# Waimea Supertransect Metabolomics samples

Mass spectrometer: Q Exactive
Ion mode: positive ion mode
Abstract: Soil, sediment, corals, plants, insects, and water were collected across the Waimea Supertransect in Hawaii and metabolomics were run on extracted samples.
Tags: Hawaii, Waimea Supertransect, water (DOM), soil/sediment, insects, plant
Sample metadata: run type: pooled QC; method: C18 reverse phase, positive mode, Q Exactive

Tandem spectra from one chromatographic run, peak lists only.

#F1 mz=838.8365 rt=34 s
(90.9770,409)
(158.9639,618)
(226.9512,999)
(362.9261,175)
(430.9138,77)

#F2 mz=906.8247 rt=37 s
(90.9771,442)
(158.9639,568)
(226.9513,999)
(226.9726,79)
(312.7802,57)
(362.9265,162)
(430.9141,119)

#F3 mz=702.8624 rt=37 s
(90.9771,456)
(158.9639,611)
(226.9512,999)
(362.9253,99)

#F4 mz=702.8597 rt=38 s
(90.9771,613)
(158.9639,662)
(226.9511,999)
(362.9260,118)

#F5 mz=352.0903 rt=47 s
(274.1073,15)
(312.1221,13)
(324.0849,14)
(334.1046,239)
(352.0949,999)

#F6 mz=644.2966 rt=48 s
(268.0964,999)
(286.1070,266)
(314.1381,228)

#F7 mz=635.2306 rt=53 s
(278.1900,146)
(322.1046,718)
(336.1201,999)

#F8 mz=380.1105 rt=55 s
(135.0031,69)
(266.1175,97)
(268.0970,42)
(284.0909,126)
(312.1225,999)
(334.1046,907)
(338.1249,88)
(339.1291,286)

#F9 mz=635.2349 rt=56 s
(226.9509,51)
(278.1899,251)
(312.1232,45)
(322.1044,716)
(336.1200,999)

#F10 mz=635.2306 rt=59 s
(90.9774,49)
(226.9511,82)
(233.1322,62)
(278.1899,416)
(312.1225,76)
(322.1044,730)
(336.1200,999)

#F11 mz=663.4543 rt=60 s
(327.0774,344)
(336.1199,162)
(383.1395,376)
(439.2029,539)
(495.2654,999)
(551.3283,450)
(607.3901,166)
(663.4485,48)

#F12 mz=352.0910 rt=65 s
(84.9601,47)
(90.9772,65)
(109.0535,11)
(172.9035,11)
(229.0335,28)
(232.9294,14)
(237.9263,12)
(270.0596,214)
(282.9591,33)
(311.0868,75)
(311.1212,14)
(324.0837,20)
(334.1043,249)
(352.0948,999)

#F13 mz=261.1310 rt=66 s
(84.9601,166)
(137.9641,82)
(141.9584,41)
(155.9746,76)
(178.9904,68)
(196.9061,45)
(196.9687,525)
(214.9791,146)
(219.8980,135)
(219.9850,217)
(237.9084,360)
(237.9351,93)
(242.8897,67)
(261.1307,999)

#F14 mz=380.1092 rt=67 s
(89.0605,112)
(90.9774,148)
(93.1217,53)
(107.9674,101)
(132.1294,56)
(312.1226,999)
(312.1568,85)
(334.1043,750)
(339.1324,120)

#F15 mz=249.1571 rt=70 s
(84.9603,170)
(90.9766,10)
(125.0905,19)
(125.9864,105)
(143.9966,39)
(184.9520,52)
(202.9619,29)
(207.9706,12)
(225.9137,82)
(249.1571,999)

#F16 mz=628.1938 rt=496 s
(91.0577,349)
(149.0449,113)
(167.0551,63)
(223.0629,449)
(225.0425,313)
(268.9775,197)
(281.0504,123)
(285.0092,624)
(299.0610,366)
(355.0690,999)
(359.0290,224)
(371.1000,214)
(373.0824,75)
(429.0857,100)

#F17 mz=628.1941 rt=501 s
(91.0577,260)
(149.0446,93)
(167.0555,86)
(223.0636,528)
(225.0425,369)
(227.0221,97)
(268.9779,176)
(281.0500,158)
(285.0093,612)
(299.0610,392)
(355.0692,999)
(359.0281,178)
(371.1013,224)
(429.0874,94)

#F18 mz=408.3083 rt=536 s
(81.0191,899)
(94.0267,368)
(108.0419,82)
(122.0578,81)
(136.0734,121)
(150.0888,188)
(164.1043,178)
(178.1202,152)
(192.1360,177)
(206.1522,158)
(221.1751,300)
(248.1617,88)
(250.1775,999)
(266.1732,252)

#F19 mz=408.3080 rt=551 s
(81.0190,985)
(94.0268,325)
(108.0423,84)
(122.0577,120)
(136.0734,165)
(150.0889,169)
(164.1048,237)
(178.1196,220)
(192.1366,152)
(206.1514,170)
(221.1753,267)
(248.1617,100)
(250.1773,999)
(266.1721,184)

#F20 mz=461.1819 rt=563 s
(119.0854,259)
(120.0889,65)
(135.0800,48)
(236.9323,130)
(259.0804,63)
(309.9188,47)
(349.0571,441)
(380.2818,32)
(461.1815,999)

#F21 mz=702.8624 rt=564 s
(90.9771,500)
(158.9639,603)
(226.9287,56)
(226.9511,999)
(362.9269,126)
(430.9155,60)

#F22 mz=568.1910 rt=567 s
(91.0579,287)
(149.0448,172)
(158.9643,106)
(167.0557,168)
(223.0631,344)
(225.0424,268)
(237.0789,999)
(268.9799,122)
(281.0513,283)
(285.0094,529)
(299.0610,973)
(344.9750,106)
(355.0692,791)
(371.1013,120)

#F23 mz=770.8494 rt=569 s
(90.9771,645)
(117.8568,47)
(158.9641,614)
(185.9491,51)
(195.1372,45)
(226.9512,999)
(226.9724,77)
(309.8263,45)
(358.9114,56)
(362.9256,155)
(395.2783,49)
(450.9205,47)
(522.6640,56)

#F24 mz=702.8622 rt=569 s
(90.9771,496)
(158.9640,632)
(226.9512,999)
(362.9245,114)

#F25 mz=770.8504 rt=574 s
(90.9771,611)
(158.9639,708)
(226.9512,999)
(362.9250,162)
(430.9123,61)

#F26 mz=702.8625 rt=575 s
(90.9770,539)
(158.9639,605)
(226.9511,999)
(294.9383,46)
(362.9255,144)

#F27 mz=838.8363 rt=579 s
(90.9771,458)
(158.9639,580)
(226.9513,999)
(362.9250,145)
(430.9136,93)

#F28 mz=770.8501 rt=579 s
(90.9771,555)
(158.9639,670)
(226.9512,999)
(362.9252,151)

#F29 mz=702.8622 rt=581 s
(90.9771,527)
(158.9639,648)
(226.9512,999)
(362.9256,134)

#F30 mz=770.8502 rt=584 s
(90.9771,572)
(158.9640,666)
(226.9513,999)
(362.9255,157)
(430.9130,57)

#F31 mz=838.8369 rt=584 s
(90.9771,406)
(158.9639,595)
(226.9512,999)
(294.9391,48)
(362.9247,177)
(430.9131,86)

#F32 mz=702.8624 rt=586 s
(90.9771,538)
(158.9639,685)
(226.9513,999)
(362.9251,127)

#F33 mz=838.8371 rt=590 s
(90.9771,470)
(158.9639,569)
(226.9512,999)
(362.9252,149)
(430.9139,79)

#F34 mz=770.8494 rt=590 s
(90.9771,539)
(158.9639,648)
(226.9511,999)
(362.9255,125)
(430.9143,40)

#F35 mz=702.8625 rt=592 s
(90.9771,537)
(158.9639,649)
(226.9512,999)
(362.9259,118)

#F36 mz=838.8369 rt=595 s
(90.9771,471)
(158.9639,687)
(226.9512,999)
(362.9241,157)
(430.9136,135)

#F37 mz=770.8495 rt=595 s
(90.9771,557)
(158.9639,617)
(226.9512,999)
(362.9255,147)
(430.9133,57)

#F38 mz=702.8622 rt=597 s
(90.9771,571)
(158.9640,658)
(226.9512,999)
(362.9258,128)

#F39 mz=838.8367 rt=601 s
(90.9771,443)
(158.9639,574)
(226.9511,999)
(362.9258,130)
(430.9149,118)

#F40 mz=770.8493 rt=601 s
(90.9771,486)
(158.9639,618)
(226.9512,999)
(362.9258,142)
(430.9133,67)

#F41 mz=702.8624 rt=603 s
(90.9771,584)
(158.9639,730)
(226.9512,999)
(362.9260,124)

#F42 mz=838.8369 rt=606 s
(90.9771,501)
(158.9640,662)
(226.9512,999)
(362.9254,173)
(430.9143,102)

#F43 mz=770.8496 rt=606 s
(90.9771,481)
(158.9639,618)
(226.9511,999)
(362.9256,127)
(430.9139,62)

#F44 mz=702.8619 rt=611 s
(90.9771,591)
(158.9639,632)
(226.9511,999)
(362.9253,135)

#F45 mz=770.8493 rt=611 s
(90.9771,580)
(158.9639,637)
(226.9512,999)
(362.9250,135)
(430.9122,58)

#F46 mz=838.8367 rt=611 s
(90.9770,462)
(158.9639,634)
(226.9511,999)
(362.9260,178)
(430.9123,115)

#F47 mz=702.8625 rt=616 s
(90.9771,512)
(158.9639,635)
(226.9512,999)
(362.9259,136)

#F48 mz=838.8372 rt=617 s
(90.9771,470)
(158.9640,672)
(226.9513,999)
(362.9265,151)
(430.9137,73)

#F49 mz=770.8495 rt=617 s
(90.9771,539)
(158.9639,659)
(226.9511,999)
(362.9256,131)
(430.9120,56)

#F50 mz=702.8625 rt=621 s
(90.9771,491)
(158.9640,649)
(226.9513,999)
(362.9260,137)

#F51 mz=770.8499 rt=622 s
(90.9771,611)
(158.9640,620)
(226.9513,999)
(362.9270,140)
(430.9143,55)

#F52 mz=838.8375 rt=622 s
(90.9771,463)
(158.9640,647)
(226.9512,999)
(294.9389,45)
(362.9258,189)
(430.9151,116)

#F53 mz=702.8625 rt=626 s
(90.9770,553)
(158.9639,670)
(226.9511,999)
(362.9261,144)

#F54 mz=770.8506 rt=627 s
(90.9771,541)
(158.9640,666)
(226.9512,999)
(362.9254,136)
(430.9120,45)

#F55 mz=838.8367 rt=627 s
(90.9771,395)
(158.9639,616)
(226.9513,999)
(362.9253,160)
(430.9125,102)

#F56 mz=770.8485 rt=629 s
(90.9770,500)
(158.9639,660)
(226.9511,999)
(362.9260,163)
(430.9152,57)

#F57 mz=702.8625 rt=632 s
(90.9771,536)
(158.9640,579)
(226.9512,999)
(362.9258,134)

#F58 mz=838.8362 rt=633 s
(90.9771,436)
(158.9639,584)
(226.9512,999)
(362.9269,148)
(430.9124,80)

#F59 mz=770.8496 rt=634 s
(90.9771,515)
(158.9640,579)
(226.9512,999)
(362.9254,148)
(430.9169,42)

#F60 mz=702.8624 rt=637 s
(90.9771,575)
(158.9639,712)
(226.9512,999)
(362.9263,121)
